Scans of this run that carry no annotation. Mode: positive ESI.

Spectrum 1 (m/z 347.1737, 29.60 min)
+++ [50-100%]:
347.172
++ [15-50%]:
345.203 344.985 341.242 334.657 332.271 329.243 328.212 327.664 326.079 325.160 325.095 322.133 320.895 318.083 312.018 311.068 307.942 307.258 306.262 303.283 302.020 294.102 282.014 275.199 275.159 268.880 260.898 241.104 232.067 205.040 203.032 201.044 153.028 128.992 87.109

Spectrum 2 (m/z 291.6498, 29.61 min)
+++ [50-100%]:
283.127 277.218 275.201 259.086 249.926 249.869 248.033 241.097 240.103 237.044 235.167 232.100 220.170 213.996 201.129 186.082 184.072 170.076 169.120 163.109 159.013 138.013 137.004 134.942 110.979
++ [15-50%]:
273.173 217.103 201.163 193.123 104.111

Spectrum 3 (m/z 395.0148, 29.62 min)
+++ [50-100%]:
393.262
++ [15-50%]:
393.150 380.212 379.053 377.920 368.258 362.101 360.358 359.664 358.864 354.870 354.073 353.194 349.105 329.236 323.058 320.144 317.066 317.041 313.256 303.969 285.105 280.153 269.112 267.262 217.191 217.003 212.915 187.155 186.989 175.069 174.207 159.005 157.070 98.975 70.978

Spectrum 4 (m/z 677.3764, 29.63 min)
+++ [50-100%]:
677.370
++ [15-50%]:
673.417 657.251 629.715 627.631 622.206 600.939 554.739 538.132 524.830 517.072 502.268 480.729 478.234 448.668 442.312 371.167 367.205 355.283 337.267 325.102 279.997 277.086 269.105 263.234 251.094 249.100 196.984 184.071 167.145 165.166 165.125 147.105 126.947 101.057 95.082

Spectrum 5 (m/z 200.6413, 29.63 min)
+++ [50-100%]:
198.141 196.044 191.942 190.067 187.117 183.010 176.971 175.986 174.972 157.955 157.015 145.069 131.973 88.902 59.973
++ [15-50%]:
199.135 199.002 195.046 193.945 189.139 180.976 176.015 175.088 159.100 158.962 158.003 157.976 156.963 150.988 141.061 138.940 137.969 122.107 98.935 88.956 85.864

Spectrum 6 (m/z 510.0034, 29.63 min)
+++ [50-100%]:
507.309 500.233 496.341 492.269 488.870 487.196 486.213 482.152 466.197 465.811 465.163 464.216 461.720 452.818 444.796 442.965 423.144 415.267 415.111 369.159 368.201 359.686 329.875 297.999 289.078 203.179 185.007 184.169 184.074 155.008
++ [15-50%]:
493.472 477.412 462.169 285.277 279.232 247.223

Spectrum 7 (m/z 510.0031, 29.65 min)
+++ [50-100%]:
506.243 504.169 493.459 492.279 492.146 489.165 484.220 475.519 472.475 468.919 467.108 466.704 464.198 464.163 442.023 439.397 436.512 431.210 423.001 415.281 405.350 369.152 350.388 339.272 308.749 303.893 302.975 285.278 257.248 231.132 208.105 185.169 184.175 184.072 183.096 109.105

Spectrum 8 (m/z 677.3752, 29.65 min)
+++ [50-100%]:
677.372
++ [15-50%]:
674.315 666.230 651.167 649.336 639.767 636.170 635.278 634.210 620.382 612.205 608.961 599.233 595.088 545.265 533.532 511.978 463.089 409.360 405.050 400.169 395.033 377.282 359.177 339.140 337.223 334.108 325.178 310.677 290.755 277.086 264.234 202.162 181.163 179.177 169.120

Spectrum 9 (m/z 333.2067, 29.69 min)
+++ [50-100%]:
333.204 331.200 294.903 255.074
++ [15-50%]:
331.194 330.117 323.225 313.904 313.199 309.896 309.004 306.672 295.231 295.016 292.181 292.123 291.104 281.750 277.195 277.112 270.886 270.042 267.135 264.120 263.119 261.026 227.937 225.195 223.063 215.967 205.197 204.801 193.043 191.179 180.105 135.099

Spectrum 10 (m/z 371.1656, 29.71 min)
+++ [50-100%]:
371.162
++ [15-50%]:
369.359 369.330 369.297 369.257 369.200 357.272 355.886 355.159 355.050 354.882 349.179 345.292 333.192 328.208 327.221 327.193 326.218 325.048 321.865 320.151 320.094 316.075 315.163 307.042 292.963 289.217 269.144 237.142 236.894 211.206 192.960 136.929 136.083 119.088 107.050

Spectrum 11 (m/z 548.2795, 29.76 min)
+++ [50-100%]:
545.265 538.256 528.816 506.237 505.233 426.268 411.823 249.162 164.147
++ [15-50%]:
545.759 545.377 544.253 536.325 528.431 525.559 512.073 506.852 502.246 462.802 413.026 386.130 385.286 341.227 331.191 296.063 279.272 235.015 232.079 229.191 211.073 207.179 166.996 159.030 146.002 135.120 104.113

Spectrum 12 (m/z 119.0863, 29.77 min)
+++ [50-100%]:
96.810

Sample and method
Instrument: maXis
Material: plant feed
Dose: 8 mg per 100 uL
Run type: medium control
Dataset: Autism MIA mouse model 20140808
